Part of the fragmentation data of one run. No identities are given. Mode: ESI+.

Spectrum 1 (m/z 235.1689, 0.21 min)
56.8977 9
73.9813 6
82.0771 6
87.8819 6
95.0360 5
111.0503 5
121.1281 14
124.1426 9
129.1160 7
130.8250 3
135.0551 6
137.1400 12
139.1176 11
146.0720 3
149.1617 10
162.8394 22
163.8065 7
175.0742 24
177.1790 6
179.0616 38
189.0656 13
190.8435 3
193.1143 17
199.0286 7
204.2474 3
217.2025 100
218.0522 20
230.2507 3

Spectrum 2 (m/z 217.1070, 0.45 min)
88.0695 3
91.0708 4
110.9613 5
114.0175 3
119.1325 9
128.9695 5
130.0778 4
133.0959 4
135.0710 5
147.1807 2
154.9431 76
157.0152 11
159.1298 11
161.0296 3
173.0204 83
173.9130 2
175.1068 2
189.1114 3
190.1473 5
199.0242 100
200.0631 17
200.9312 3

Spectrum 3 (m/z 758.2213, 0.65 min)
269.0239 5
281.0383 100
282.7525 11
299.1138 16
341.1584 16
355.0959 32
359.2156 8
371.1215 11
415.0942 5
425.4587 4
429.2808 73
487.0731 7
503.1779 78
504.0395 4
562.9756 5
573.6137 4
598.9077 11
600.0717 4
643.4794 4
681.8455 12
695.5209 8
699.8270 7
706.2487 5
715.2413 10
739.3487 5
740.2554 16
741.7538 5
756.5839 5

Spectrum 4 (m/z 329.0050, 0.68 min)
82.0535 3
170.9700 3
175.0677 9
176.9848 6
184.9554 5
187.1682 8
192.1124 2
203.0217 2
209.1008 6
226.2259 10
228.9583 2
243.0353 3
244.9444 11
250.2354 7
251.0140 53
252.9174 100
268.2050 2
269.1008 7
286.3362 8
291.2296 3
311.1784 18
312.2655 6

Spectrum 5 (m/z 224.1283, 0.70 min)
148.9906 24
153.1321 17
162.1946 14
165.1721 100
167.1513 41
178.1372 16
179.1208 12
196.2217 35
199.0017 15
206.1068 70
207.1242 80
208.1401 15

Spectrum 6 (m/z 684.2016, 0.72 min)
209.0163 3
265.0028 3
281.0815 2
295.1083 8
299.1959 3
338.7223 3
340.9683 13
355.1209 19
429.0939 100
481.4147 2
503.2061 3
511.0496 3
524.8656 2
555.2448 4
599.0837 6
606.2640 5
622.2778 5
624.6356 2
639.6922 6
641.0259 2
642.1679 7
655.0194 5
667.1812 5

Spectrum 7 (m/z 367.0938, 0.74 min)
125.1485 6
128.9575 3
145.0875 5
151.1640 5
185.0900 2
193.1492 3
195.2232 5
199.1189 4
223.0404 4
228.0255 2
231.7670 3
283.3010 4
284.1895 3
293.2841 4
307.0518 3
308.9921 100
309.9001 6
322.3292 4
323.0052 3
323.9785 2
326.0391 5
340.0736 25
340.6940 8
348.3733 4
349.1573 27
350.0785 8

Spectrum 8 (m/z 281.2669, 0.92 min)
96.9759 3
109.0964 2
114.0638 2
123.1266 3
128.0767 3
135.0277 2
137.0611 3
142.0844 2
149.0395 4
151.1319 3
153.0825 3
156.0522 4
163.1535 3
170.1940 5
177.1591 5
179.1974 2
184.2157 2
191.1537 2
198.2232 3
226.1828 2
246.2442 7
247.2291 53
263.1322 4
264.2453 23
265.2544 100

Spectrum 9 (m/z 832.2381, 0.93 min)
206.9207 5
267.0193 9
269.0161 3
281.1356 21
299.0851 3
333.2048 3
341.0569 19
355.1760 100
358.8416 7
371.2001 8
429.2621 14
503.3691 16
577.3525 4
605.8638 4
646.7844 5
647.6495 4
745.6682 11
814.3790 14
815.3469 28

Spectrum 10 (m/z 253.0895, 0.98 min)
113.0602 4
117.0995 3
123.0219 3
128.9047 5
137.1169 3
139.0413 2
147.0904 4
157.0309 7
173.1638 4
175.0557 11
177.1006 5
177.7810 2
179.1328 2
193.0368 16
194.2413 4
195.1382 10
196.1860 3
197.0806 7
207.2033 13
211.1241 16
211.9288 6
217.2083 36
225.1755 7
234.1455 3
235.2091 100
236.1918 5

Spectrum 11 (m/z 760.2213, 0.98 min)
281.0147 64
282.1107 37
282.9830 34
299.1736 17
327.1832 12
341.0549 14
343.1371 21
356.3378 13
357.1113 22
359.1250 16
422.5099 25
427.8636 12
429.1660 33
430.1147 42
431.2448 100
476.0218 15
503.1396 75
504.1924 37
505.2540 94
521.1506 13
575.5341 11
606.8559 42
640.9843 31
675.0992 32
684.0605 16
693.1565 26
742.6817 23
751.2820 12

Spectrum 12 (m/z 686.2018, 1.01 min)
190.9161 4
266.9651 16
281.0168 16
331.0869 8
339.1301 7
342.4176 9
353.4189 4
355.0431 33
356.1624 11
360.9205 7
398.9722 11
429.1606 62
430.1610 36
431.2432 100
453.4796 5
483.4437 4
500.9360 6
512.2682 4
524.7711 11
529.8698 18
534.8270 8
587.5645 6
601.0464 4
601.7068 9
604.9409 12
623.1222 9
668.9382 9
669.6057 7

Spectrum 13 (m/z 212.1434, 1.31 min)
100.9373 2
106.0732 2
107.9236 2
134.0654 2
188.9259 3
212.1431 100

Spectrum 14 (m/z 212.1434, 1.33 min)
98.0348 9
113.9601 7
123.0799 19
135.0409 11
149.0085 13
152.0337 45
156.1845 5
170.9349 20
176.1240 8
184.0470 16
194.1040 100
195.1805 80

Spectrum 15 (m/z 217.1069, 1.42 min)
111.0121 12
114.0022 4
128.9439 14
133.0124 2
134.9149 2
154.9952 48
157.0595 15
157.9968 3
159.0945 4
171.0371 4
172.9823 100
173.9948 11
175.1767 2
189.0963 7
199.0658 83
199.9924 8

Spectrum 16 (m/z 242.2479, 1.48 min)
68.0480 3
79.0942 8
102.0657 4
165.0589 9
169.0436 18
179.1456 4
183.0779 7
197.9348 57
200.2061 15
200.9370 35
205.1390 7
206.1901 3
207.1505 5
215.2686 10
224.1089 63
225.1020 100

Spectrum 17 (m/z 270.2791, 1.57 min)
80.9102 10
95.0225 7
123.0157 10
128.8928 4
142.1549 9
155.0587 12
168.0211 15
179.1393 5
184.0840 12
185.1026 12
186.2301 8
191.2090 7
196.2206 7
196.9177 4
198.9033 9
207.0359 25
210.1002 5
211.0668 12
212.2581 12
226.0365 9
229.1624 33
230.2524 14
233.2870 4
235.2885 18
252.1738 100
253.1290 20

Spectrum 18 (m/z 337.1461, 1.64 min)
164.8270 7
184.9316 19
187.1076 18
191.0565 23
210.1660 35
255.9547 34
277.0291 23
279.0255 100
293.0550 23
294.0939 62
296.1292 37
305.2560 10
319.3964 92
320.3842 10
321.0453 9

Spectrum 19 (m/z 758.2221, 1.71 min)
221.1626 3
280.9609 69
282.9863 5
285.0085 9
294.7290 6
298.9726 27
340.9800 20
355.1088 19
358.9896 3
369.0082 3
411.2808 4
415.1365 18
429.1505 50
460.8813 3
503.0678 100
503.8221 13
603.8468 5
606.8238 6
651.0012 3
657.7634 3
669.9146 4
698.3504 8
709.3101 4
715.3447 3
722.2622 2
740.1291 6
741.3173 8

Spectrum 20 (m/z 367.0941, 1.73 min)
99.0761 9
115.0154 5
116.9948 4
123.1597 3
137.1700 8
165.0024 5
171.0609 5
177.1138 4
183.1818 6
199.1069 3
213.1772 5
266.9713 3
269.1104 6
282.0557 4
290.2640 3
307.0342 11
309.1299 100
310.0897 17
313.3429 12
321.2735 8
325.9377 3
331.2404 3
332.8533 5
337.2296 4
338.1355 3
340.0779 28
344.9744 17
349.3736 88

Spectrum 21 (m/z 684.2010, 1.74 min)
341.1167 17
355.1395 20
394.3380 2
429.0813 100
429.6925 3
433.2765 2
478.6785 3
551.3627 2
578.8658 3
587.5996 3
599.1108 2
621.4930 3
625.8818 4
640.1964 3
651.3541 8
661.8212 5
665.3049 3
667.0241 5
674.6533 3

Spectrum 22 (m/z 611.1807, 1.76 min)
177.0349 7
221.1278 11
281.1396 6
282.0865 17
336.3525 7
355.1653 73
356.2271 100
357.0579 19
417.3665 8
445.0061 9
455.3115 3
470.6966 3
479.3790 5
481.9496 6
503.2560 3
526.1122 4
531.2642 11
536.0281 9
537.5449 9
550.9250 4
551.9655 6
553.2548 5
563.9017 4
565.8998 4
566.8592 5
593.2792 19
594.1961 13
601.9469 8

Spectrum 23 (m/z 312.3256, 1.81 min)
73.0703 1
108.9277 1
121.0214 1
128.9556 3
138.1074 2
146.9334 3
207.1523 1
211.1518 2
213.1300 1
223.1354 2
225.1881 1
226.8691 7
230.1778 1
241.1103 1
253.2009 10
255.0533 1
266.0555 1
267.3359 4
268.0368 1
269.1932 2
271.1803 3
272.2467 2
277.3437 1
280.3337 1
294.1980 12
295.0840 8
299.3405 1
312.3227 100

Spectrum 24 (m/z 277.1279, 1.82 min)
73.0686 5
123.0220 10
130.9833 6
136.1090 4
153.1374 7
161.1835 11
171.1795 6
177.0942 5
181.2312 4
203.0868 26
206.1801 17
207.0442 12
219.0673 6
221.0846 9
230.1570 6
231.1848 22
233.1926 16
248.0135 12
249.1881 43
254.7658 7
259.1399 100

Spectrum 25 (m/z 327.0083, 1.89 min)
144.9070 3
164.1051 3
174.9423 23
245.0424 2
247.1838 2
250.9832 100
253.0563 4
261.0342 3
281.1812 3
309.1874 13
309.9093 3

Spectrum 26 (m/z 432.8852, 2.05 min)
127.1513 9
208.9467 4
210.8548 11
254.1371 3
275.1247 4
289.1564 6
307.3298 4
318.9745 19
320.2425 8
320.9218 100
321.9471 10
322.9601 78
329.0648 4
342.9561 8
344.0773 6
345.1067 10
348.0941 4
351.3365 3
356.9577 5
358.2476 3
359.2045 5
372.9679 5
375.0287 10
387.2366 12
388.0126 6
389.0314 5
404.3648 6
415.2297 41

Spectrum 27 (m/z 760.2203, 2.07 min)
191.1973 23
281.0314 96
281.9727 29
283.0940 70
285.1041 10
343.0347 41
355.1865 17
356.2054 12
357.1068 10
371.1955 14
429.0106 15
430.2520 13
431.1249 19
497.3133 11
503.4730 68
504.2296 30
505.2614 100
575.9475 10
604.6421 11
605.3604 19
639.6401 15
661.8085 14
674.9218 9
700.9437 17
716.3966 22
717.9433 10
729.5571 28
743.8320 27

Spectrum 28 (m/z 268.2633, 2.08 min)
69.0758 3
86.0780 2
128.0347 6
128.9127 3
135.9978 4
137.1625 5
149.0051 6
152.0499 2
163.1205 3
167.1259 5
170.0909 2
181.0751 3
186.9291 3
195.1892 3
198.1601 8
199.1599 3
209.0865 3
210.1957 4
227.0400 5
233.1562 52
233.7599 4
250.2213 10
251.1877 100

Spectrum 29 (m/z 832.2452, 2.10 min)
239.0840 2
266.9417 4
281.1437 11
295.3290 5
341.1298 5
355.1046 100
359.1197 4
429.2210 12
429.9321 3
503.3672 4
526.8529 3
744.5733 3
745.6689 27
770.9875 3
814.6566 6

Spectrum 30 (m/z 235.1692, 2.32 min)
95.0294 6
103.0806 3
111.0843 7
125.0161 2
128.8340 6
129.9356 2
133.0793 11
137.0646 10
147.0770 5
149.0725 5
155.0928 8
161.1836 10
175.0960 19
176.9175 5
179.0274 81
189.2159 15
191.1040 7
193.0392 11
193.9525 8
199.0881 11
206.2579 4
207.1268 6
217.1888 100
218.2422 14
219.1674 11

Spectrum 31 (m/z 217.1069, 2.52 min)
88.9582 2
111.0103 7
114.9996 5
128.9995 9
134.9821 4
142.9562 2
154.9673 100
157.0290 16
172.1211 3
172.9789 76
174.2209 7
176.0276 7
177.0091 3
181.1661 4
189.0268 3
199.1482 86
199.7798 3

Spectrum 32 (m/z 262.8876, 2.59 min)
142.9385 39
164.9203 100
245.2259 5
262.8881 27

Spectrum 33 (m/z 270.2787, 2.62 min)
96.0834 1
99.8774 1
136.0617 9
137.0651 3
138.0689 1
270.2787 100

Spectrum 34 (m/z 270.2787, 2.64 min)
116.0976 4
128.0798 4
136.0004 39
137.0418 23
138.0128 23
169.1158 4
170.1779 8
173.1916 4
178.0408 4
180.1355 4
181.1748 4
190.1723 7
199.0199 6
200.0608 7
206.2119 4
208.1822 16
209.1314 10
210.1002 5
224.2271 10
226.1949 10
227.1756 5
228.9894 9
234.2611 22
235.2192 20
239.2808 4
241.1076 4
252.2180 100
253.2331 69

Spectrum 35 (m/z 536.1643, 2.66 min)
110.9228 6
130.0095 7
147.0655 10
149.0446 47
175.0491 7
199.0578 9
212.7869 7
216.9901 24
221.0848 9
270.2538 7
273.3114 6
281.0508 100
299.0612 52
317.7025 6
326.9675 17
341.0166 14
343.1302 29
344.9753 15
359.0314 10
361.8220 6
381.3416 6
415.0371 45
502.5316 7

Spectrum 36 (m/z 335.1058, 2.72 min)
159.9564 52
175.9966 29
217.0191 26
220.0084 2
317.1045 9
335.1090 100

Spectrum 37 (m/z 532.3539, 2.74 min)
319.1093 4
375.1720 100
431.2343 85
487.2971 33
532.3552 6

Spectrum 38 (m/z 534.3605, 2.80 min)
320.1112 3
321.1199 2
375.1724 16
376.1746 73
377.1777 80
431.2322 4
432.2373 41
433.2403 100
488.3024 8
489.3030 43
534.3637 9

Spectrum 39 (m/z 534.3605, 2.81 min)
431.3033 2
432.2908 9
433.2697 17
487.3822 3
488.4140 30
489.3466 100

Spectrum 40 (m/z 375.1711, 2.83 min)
263.0465 45
319.1090 100
375.1718 57

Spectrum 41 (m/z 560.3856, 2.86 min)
135.9972 3
339.0456 2
341.1578 3
367.2158 3
375.2591 3
386.3178 3
431.3739 3
437.3713 3
443.3997 3
455.2291 3
462.2163 3
465.2315 5
471.3678 4
479.3071 14
483.2785 3
487.4486 10
497.2887 47
500.4042 2
507.3351 3
515.2914 100
524.7039 4
525.3654 6
537.9725 9
542.3051 21
543.3090 30
549.6385 4
551.1175 6
552.0434 15

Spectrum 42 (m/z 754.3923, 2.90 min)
251.8445 3
268.0628 100
363.3097 4
392.3398 8
393.3651 5
421.2175 2
429.4128 2
526.4004 3
565.6636 3
589.6114 2
655.4550 3
673.5071 10
687.4432 3
691.5959 2
708.7273 2
709.5737 12
710.4520 4
719.5963 12
720.5392 5
723.3299 7
736.8903 15
737.5887 43
741.2786 4
742.6757 3
745.4436 5

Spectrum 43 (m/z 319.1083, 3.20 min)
104.9919 3
263.0464 100
319.1108 38

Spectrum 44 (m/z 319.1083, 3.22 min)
171.0541 3
186.9543 3
236.9994 10
253.0060 12
263.0281 100
264.0157 6
301.1752 3

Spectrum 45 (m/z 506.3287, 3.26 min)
292.8988 6
299.1341 3
325.1399 3
334.3186 5
340.1735 3
341.2184 3
342.0517 11
343.0626 2
358.1905 3
359.0774 3
388.3863 2
406.4979 2
411.0730 2
424.0672 16
425.2086 7
431.3407 2
439.1825 2
446.2657 3
447.3261 6
448.1141 23
449.1702 3
461.1360 2
462.2381 8
464.9531 3
468.3803 3
477.2834 14
488.3162 18
489.3518 100

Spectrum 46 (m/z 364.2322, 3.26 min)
104.9922 6
115.8744 2
128.9533 56
134.8935 2
160.0345 22
175.9737 2
176.0651 5
185.0420 49
193.1311 18
194.1155 6
203.0525 100
244.2254 2
244.8296 2
285.1041 3
307.1140 3
307.1513 7
346.1973 3

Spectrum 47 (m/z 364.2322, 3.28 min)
109.0478 11
128.9606 25
155.1229 22
166.0328 11
169.1594 19
185.0471 51
193.1507 35
203.0056 100
220.2177 18
244.1654 11
248.1845 15
250.2701 10
260.3227 10
265.1716 24
267.1434 11
275.2338 12
282.0508 73
282.9932 32
303.3479 22
305.2192 29
306.0883 13
307.1811 30
320.8864 27
333.1208 12
340.9258 19
346.2740 65
347.2386 50
351.2148 20

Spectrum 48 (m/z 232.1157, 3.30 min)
144.1025 1
173.0807 12
232.1155 100

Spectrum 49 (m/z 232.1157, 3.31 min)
60.0743 15
84.9894 20
148.9702 10
173.0320 100
174.1510 5
187.1226 4
199.9586 2
201.0251 2
202.1596 4
205.1118 31
214.1313 8
215.1191 2
232.1167 57

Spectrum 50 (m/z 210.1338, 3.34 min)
88.0187 3
106.0237 100
118.0158 39
174.1153 5
192.0945 69
193.0938 6

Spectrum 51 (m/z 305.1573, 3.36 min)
110.9208 1
128.9536 11
134.0837 1
143.9482 1
164.9223 3
186.1222 1
220.9344 1
261.1290 2
283.2292 1
283.7987 2
287.1262 12
292.0740 1
305.1572 100

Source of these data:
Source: Homo sapiens
MS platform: LTQ Orbitrap Velos
Treatment: MERS-CoV delta4b mutant infection
Material: Calu-3 2B4 cells
Time: 7 hours
Method: lipidomics, positive mode
Project: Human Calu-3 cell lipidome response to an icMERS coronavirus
